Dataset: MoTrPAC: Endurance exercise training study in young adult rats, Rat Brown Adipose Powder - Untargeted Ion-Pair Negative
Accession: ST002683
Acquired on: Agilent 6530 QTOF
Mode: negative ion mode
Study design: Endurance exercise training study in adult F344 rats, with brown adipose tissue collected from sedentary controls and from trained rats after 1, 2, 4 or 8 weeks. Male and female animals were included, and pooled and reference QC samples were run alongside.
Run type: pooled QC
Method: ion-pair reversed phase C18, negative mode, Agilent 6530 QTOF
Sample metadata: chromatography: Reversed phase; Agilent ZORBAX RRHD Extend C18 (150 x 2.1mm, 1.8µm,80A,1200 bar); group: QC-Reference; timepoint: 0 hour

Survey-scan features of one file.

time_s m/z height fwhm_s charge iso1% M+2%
855 1184.996 3.8e3 30 - - -
855 1066.002 3.7e3 36 - - -
855 1114.996 3.5e3 26 - - -
855 1060.992 3.5e3 29 - - -
855 1124.994 3.5e3 21 - - -
855 1160.016 3.3e3 20 - - -
855 1078.996 3.3e3 35 - - -
855 1138.007 3.2e3 45 - - -
855 978.988 2.9e3 16 - - -
855 971.999 2.8e3 25 - - -
855 1008.993 2.8e3 33 - - -
855 990.988 2.7e3 24 - - -
855 966.993 2.4e3 33 - - -
855 968.989 2.2e3 38 - - -
855 932.987 2.2e3 30 - - -
855 946.996 2.0e3 22 - - -
856 484.256 4.4e3 28 1 47 -
856 1170.999 4.0e3 27 - - -
856 1058.993 3.7e3 21 - - -
856 1046.000 3.1e3 30 1 104 -
856 415.334 3.0e3 12 - - -
856 1014.989 2.8e3 29 - - -
856 115.917 2.8e3 55 - - -
856 1024.989 2.7e3 31 - - -
856 131.939 2.5e3 32 - - -
857 295.215 7.8e3 6 1 27 -
857 1037.984 6.3e3 37 1 63 -
857 434.268 6.2e3 6 1 28 -
857 293.199 6.1e3 5 - - -
857 1193.002 3.7e3 36 1 98 -
857 1106.005 3.5e3 32 - - -
857 1162.019 3.5e3 22 - - -
857 1118.012 3.4e3 16 - - -
857 1132.009 3.4e3 38 - - -
857 1136.017 3.4e3 19 - - -
857 1056.003 3.3e3 34 1 102 103
857 1134.006 3.3e3 39 - - -
857 1128.009 3.2e3 42 1 105 -
857 1076.991 3.1e3 25 - - -
857 1072.015 3.1e3 20 - - -
857 1082.011 3.0e3 14 - - -
857 1018.994 2.9e3 20 - - -
857 973.997 2.6e3 39 - - -
857 494.264 2.6e3 6 - - -
857 955.994 2.5e3 41 - - -
857 962.981 2.4e3 19 - - -
857 399.306 2.2e3 32 - - -
857 945.997 2.1e3 17 - - -
857 542.292 2.0e3 48 - - -
858 1108.006 3.6e3 27 - - -
858 1102.005 3.5e3 38 - - -
858 1110.008 3.3e3 44 - - -
858 1054.004 3.2e3 17 - - -
858 1028.001 3.2e3 41 - - -
858 1026.991 2.9e3 31 - - -
858 1013.999 2.9e3 37 - - -
858 1000.000 2.8e3 37 - - -
858 1016.992 2.6e3 32 - - -
858 931.990 2.2e3 28 - - -
859 456.288 5.7e3 5 1 41 -
859 572.287 5.7e3 34 1 58 32
859 1112.010 3.7e3 39 - - -
859 1052.003 3.5e3 43 - - -
859 1084.002 3.5e3 40 - - -
859 1128.994 3.5e3 20 1 111 -
859 1196.013 3.5e3 34 - - -
859 1036.005 3.4e3 30 - - -
859 1120.006 3.4e3 34 - - -
859 1156.998 3.4e3 29 1 105 -
859 1026.003 3.4e3 23 - - -
859 1082.990 3.1e3 19 - - -
859 954.002 3.1e3 36 - - -
859 965.996 2.7e3 39 - - -
859 942.989 2.2e3 14 - - -
859 948.987 2.1e3 34 - - -
859 940.984 2.0e3 31 - - -
860 266.201 6.5e3 5 - - -
860 1184.008 4.1e3 29 - - -
860 1023.996 3.8e3 30 - - -
860 1080.991 3.8e3 33 - - -
860 1148.008 3.7e3 28 - - -
860 993.998 3.6e3 35 - - -
860 1124.002 3.5e3 45 - - -
860 1188.011 3.5e3 30 - - -
860 1198.013 3.4e3 39 - - -
860 995.987 3.4e3 35 1 86 -
860 1114.005 3.4e3 38 - - -
860 1018.005 3.2e3 40 - - -
860 329.193 3.0e3 4 - - -
860 943.994 2.7e3 39 1 81 -
860 938.987 2.7e3 30 - - -
860 948.003 2.7e3 21 - - -
860 961.996 2.6e3 35 - - -
860 923.994 2.6e3 36 - - -
860 972.993 2.4e3 15 - - -
860 958.992 2.4e3 38 - - -
860 541.371 2.3e3 6 - - -
860 986.991 2.1e3 32 - - -
860 907.999 1.9e3 15 - - -
861 1072.003 3.8e3 31 - - -
861 1180.012 3.7e3 42 - - -
861 1176.013 3.6e3 39 - - -
861 1001.998 3.5e3 40 - - -
861 1156.009 3.5e3 41 - - -
861 1166.009 3.4e3 40 - - -
861 1172.012 3.4e3 42 - - -
861 987.998 3.3e3 30 - - -
861 1100.006 3.3e3 34 - - -
861 1042.000 3.2e3 32 - - -
861 1010.000 3.1e3 41 - - -
861 1044.002 2.9e3 41 - - -
861 512.286 2.3e3 26 - - -
861 214.172 2.2e3 27 - - -
861 909.994 2.1e3 28 - - -
861 883.993 2.0e3 23 - - -
861 934.986 2.0e3 34 - - -
862 744.920 4.2e3 4 - - -
862 1016.002 3.7e3 35 - - -
862 1078.005 3.6e3 39 - - -
862 1060.000 3.5e3 37 - - -
862 1126.011 3.5e3 42 - - -
862 1122.008 3.4e3 39 - - -
862 1098.983 3.4e3 8 - - -
862 989.998 3.3e3 36 - - -
862 1168.013 3.3e3 44 - - -
862 1068.007 3.3e3 41 - - -
862 1076.005 3.1e3 21 - - -
862 1011.994 3.0e3 28 - - -
862 951.995 2.8e3 29 - - -
862 1019.998 2.8e3 38 - - -
862 927.991 2.5e3 35 - - -
862 963.995 2.5e3 28 - - -
862 556.259 1.9e3 27 - - -
863 435.084 5.1e3 4 - - -
863 520.058 4.7e3 4 - - -
863 774.976 4.4e3 5 - - -
863 605.030 4.2e3 4 - - -
863 307.145 4.2e3 4 - - -
863 1116.005 4.0e3 41 - - -
863 1144.012 3.7e3 38 - - -
863 1192.013 3.3e3 46 - - -
863 1086.006 3.3e3 34 - - -
863 1082.004 3.3e3 20 - - -
863 1160.006 3.3e3 30 - - -
863 933.994 2.7e3 27 - - -
863 947.991 2.6e3 20 - - -
863 911.988 2.5e3 39 - - -
863 978.973 2.5e3 10 - - -
863 915.991 2.0e3 15 1 83 -
864 1142.006 3.8e3 35 - - -
864 1034.001 3.7e3 34 - - -
864 1174.009 3.7e3 44 - - -
864 1162.005 3.6e3 29 - - -
864 1182.017 3.6e3 36 - - -
864 1152.011 3.6e3 45 - - -
864 1070.004 3.6e3 36 - - -
864 1150.010 3.5e3 36 - - -
864 1112.997 3.4e3 30 - - -
864 1178.012 3.3e3 41 - - -
864 1003.993 3.2e3 42 - - -
864 1022.002 3.2e3 40 - - -
864 1186.013 3.2e3 43 - - -
864 939.997 2.7e3 29 - - -
864 808.987 2.6e3 14 - - -
864 941.995 2.4e3 29 - - -
865 309.140 8.2e3 13 1 17 -
865 440.141 6.4e3 5 - - -
865 384.117 4.6e3 8 - - -
865 1096.002 3.8e3 29 - - -
865 1088.003 3.6e3 41 - - -
865 1062.001 3.6e3 42 - - -
865 1154.012 3.6e3 36 - - -
865 1030.002 3.5e3 36 - - -
865 1050.004 3.2e3 45 - - -
865 977.988 3.0e3 14 - - -
865 997.999 2.9e3 31 - - -
865 969.998 2.8e3 38 - - -
865 945.990 2.8e3 15 - - -
866 444.388 8.0e3 5 1 27 -
866 389.294 6.8e3 40 - - -
866 1094.008 3.7e3 35 - - -
866 685.492 3.6e3 5 1 54 -
866 1092.006 3.6e3 32 - - -
866 1170.011 3.4e3 34 - - -
866 1090.004 3.3e3 27 - - -
866 1164.009 3.3e3 38 - - -
866 1064.004 3.2e3 39 - - -
866 1031.998 3.2e3 25 - - -
866 1007.999 3.1e3 35 - - -
866 991.991 2.9e3 23 - - -
866 957.998 2.9e3 36 - - -
866 959.995 2.8e3 39 - - -
866 1073.003 2.5e3 6 - - -
866 360.135 2.3e3 7 - - -
866 925.990 2.1e3 27 - - -
866 935.995 2.0e3 39 - - -
867 379.141 5.6e3 8 - - -
867 447.362 4.5e3 4 - - -
867 1190.012 3.3e3 27 - - -
867 365.219 2.8e3 4 - - -
867 1098.995 2.6e3 16 - - -
867 705.258 2.2e3 4 - - -
868 595.290 7.2e3 6 1 41 -
868 957.167 7.1e3 8 1 48 22
868 1042.140 6.5e3 8 1 46 -
868 1146.883 6.1e3 11 1 26 -
868 1127.113 5.7e3 8 1 49 34
868 975.999 2.6e3 26 - - -
868 796.491 2.5e3 6 1 53 -
868 551.297 2.3e3 7 - - -
868 570.307 2.2e3 22 1 57 -
868 586.312 2.0e3 16 - - -
868 1022.375 2.0e3 5 - - -
868 1192.323 1.9e3 6 - - -
869 1061.913 7.1e3 12 - - -
869 1104.006 3.5e3 34 - - -
869 1054.001 3.1e3 13 - - -
869 967.997 2.3e3 36 - - -
869 497.296 1.9e3 12 - - -
870 794.923 5.6e3 5 - - -
870 913.988 2.3e3 20 - - -
870 395.131 2.2e3 29 - - -
870 972.985 2.2e3 4 - - -
870 554.281 1.9e3 13 - - -
870 495.280 1.9e3 16 - - -
871 472.321 3.9e3 5 - - -
871 1025.996 3.3e3 17 - - -
871 1005.998 3.0e3 53 - - -
871 937.991 2.6e3 25 - - -
872 291.186 4.2e3 5 - - -
872 255.223 2.2e3 38 - - -
873 1081.679 8.7e3 7 - - -
873 388.231 8.4e3 6 - - -
873 1166.654 5.7e3 7 - - -
873 544.258 4.8e3 35 - - -
873 1122.978 4.4e3 12 - - -
873 868.029 3.1e3 12 - - -
873 390.296 2.8e3 31 - - -
873 402.283 2.4e3 53 - - -
873 949.994 2.3e3 32 - - -
873 1072.992 2.2e3 7 - - -
874 489.350 5.0e3 20 - - -
874 494.278 3.9e3 18 - - -
874 611.360 3.5e3 7 - - -
874 494.311 3.1e3 31 - - -
875 283.230 5.3e3 6 - - -
875 809.569 4.8e3 15 - - -
875 570.317 2.6e3 20 - - -
875 978.001 2.3e3 14 - - -
876 1075.949 6.6e3 17 - - -
876 1160.914 5.7e3 14 - - -
876 1076.969 2.2e3 10 - - -
876 1157.011 2.0e3 5 - - -
876 917.988 1.9e3 38 - - -
877 279.156 6.4e3 6 - - -
877 496.295 6.3e3 24 - - -
877 527.312 4.1e3 5 - - -
877 1136.011 2.6e3 10 - - -
877 506.333 2.1e3 5 - - -
877 738.039 2.0e3 12 - - -
878 227.196 4.0e3 6 - - -
878 985.996 3.2e3 27 - - -
878 745.457 2.7e3 6 - - -
878 776.487 2.3e3 7 - - -
878 1072.020 2.0e3 6 - - -
878 940.008 2.0e3 6 - - -
879 979.459 4.7e3 8 - - -
879 614.365 4.6e3 4 - - -
879 754.502 4.6e3 5 - - -
879 374.155 4.5e3 8 - - -
879 844.926 4.1e3 5 - - -
879 551.304 2.7e3 9 - - -
879 632.261 2.0e3 24 - - -
880 398.139 7.0e3 7 - - -
880 906.990 3.6e3 16 - - -
880 822.013 3.3e3 13 - - -
880 554.439 2.7e3 5 - - -
880 293.172 2.5e3 7 - - -
880 411.082 2.4e3 8 - - -
880 554.288 2.1e3 6 - - -
881 1064.433 4.8e3 8 1 75 -
881 734.392 4.7e3 5 - - -
881 685.412 4.5e3 4 - - -
881 755.362 2.9e3 4 - - -
881 324.165 2.1e3 15 - - -
882 824.532 8.1e3 9 1 59 26
882 1155.158 6.3e3 4 1 45 30
882 809.584 5.7e3 14 - - -
882 752.477 5.2e3 8 1 43 -
882 1149.406 4.4e3 9 1 49 -
882 494.316 3.4e3 4 - - -
882 980.461 3.2e3 8 1 57 -
882 565.316 3.0e3 10 - - -
882 475.161 2.9e3 3 - - -
882 143.987 2.8e3 53 - - -
882 609.317 2.5e3 9 - - -
882 284.139 2.3e3 4 - - -
882 497.302 2.2e3 8 - - -
882 395.149 2.0e3 36 - - -
882 1081.992 2.0e3 5 - - -
883 631.296 2.9e3 8 - - -
883 478.137 2.4e3 9 - - -
883 667.608 2.2e3 10 - - -
883 907.992 2.1e3 21 - - -
883 1076.955 2.0e3 8 - - -
883 823.012 2.0e3 13 - - -
884 990.964 8.4e3 14 - - -
884 529.278 5.7e3 3 - - -
884 544.264 5.6e3 4 - - -
884 526.306 2.9e3 6 - - -
884 803.256 2.6e3 4 - - -
884 299.146 2.2e3 13 - - -
885 441.244 7.3e3 4 - - -
885 328.186 4.2e3 39 - - -
885 141.014 3.2e3 14 - - -
885 528.464 2.7e3 7 - - -
886 704.254 8.2e3 3 - - -
886 911.748 8.0e3 6 - - -
886 1081.700 6.0e3 8 - - -
886 316.916 6.0e3 12 - - -
886 894.932 4.5e3 5 - - -
887 522.295 4.6e3 7 - - -
887 1166.677 4.2e3 8 - - -
887 868.048 2.7e3 7 - - -
888 1123.002 3.3e3 9 - - -
888 953.035 3.0e3 5 - - -
888 402.260 2.2e3 8 - - -
889 653.298 7.9e3 8 1 36 -
889 983.994 7.5e3 51 - - -
889 1174.962 4.2e3 13 - - -
889 999.253 2.5e3 6 - - -
889 914.274 2.4e3 10 - - -
889 570.331 2.3e3 8 - - -
890 829.281 4.6e3 9 1 34 -
890 914.257 2.9e3 12 - - -
890 921.014 2.6e3 7 - - -
890 497.136 2.5e3 5 - - -
890 999.237 1.9e3 7 - - -
891 1005.005 6.9e3 11 1 40 -
891 552.334 5.4e3 9 - - -
891 670.234 4.9e3 6 - - -
891 323.187 4.6e3 6 - - -
891 531.275 3.3e3 8 - - -
891 388.180 3.0e3 10 - - -
891 249.184 2.9e3 6 - - -
891 471.214 2.3e3 6 - - -
891 669.298 1.9e3 6 - - -
891 475.329 1.9e3 17 - - -
892 653.374 2.5e3 9 - - -
892 335.189 2.3e3 8 - - -
892 827.470 2.1e3 5 - - -
892 849.452 1.9e3 6 - - -
893 407.188 8.1e3 11 1 22 -
893 507.272 7.4e3 4 - - -
893 557.386 5.3e3 6 1 40 -
893 1183.222 3.6e3 10 1 46 -
893 556.308 3.0e3 6 - - -
893 637.360 2.7e3 11 - - -
893 582.119 2.6e3 11 - - -
893 1099.249 2.3e3 10 1 68 -
893 818.501 2.1e3 5 - - -
893 565.333 2.0e3 8 - - -
893 484.278 1.9e3 8 - - -
894 844.517 7.3e3 6 1 54 -
894 751.275 7.0e3 4 - - -
894 836.252 6.4e3 5 - - -
894 476.278 6.2e3 5 - - -
894 1089.985 5.2e3 14 - - -
894 929.493 4.5e3 6 1 44 -
894 921.229 3.5e3 4 - - -
894 1014.471 2.9e3 6 1 55 -
894 1099.446 2.2e3 5 - - -
894 545.282 2.0e3 5 - - -
894 493.333 2.0e3 8 - - -
894 553.337 1.9e3 4 - - -
895 367.216 4.0e3 5 - - -
895 921.029 2.5e3 12 1 59 -
895 415.353 2.2e3 9 - - -
896 928.291 8.1e3 10 1 45 23
896 1013.267 5.3e3 11 1 49 29
896 297.243 4.7e3 7 - - -
896 298.156 4.7e3 53 - - -
896 1098.244 4.5e3 11 - - -
896 852.584 3.2e3 9 1 62 -
896 659.344 3.1e3 10 - - -
896 435.211 2.8e3 4 - - -
896 467.310 2.4e3 4 - - -
896 573.320 2.3e3 9 - - -
896 1021.527 2.1e3 7 - - -
896 594.303 2.0e3 4 - - -
896 744.320 2.0e3 10 - - -
897 524.279 8.4e3 5 1 32 -
897 836.052 3.8e3 11 1 52 -
897 544.283 3.8e3 6 - - -
897 714.299 3.5e3 5 1 55 -
897 944.942 3.2e3 7 - - -
897 811.516 2.9e3 5 - - -
897 609.256 2.6e3 5 - - -
897 977.492 2.1e3 4 - - -
897 799.276 2.1e3 4 - - -
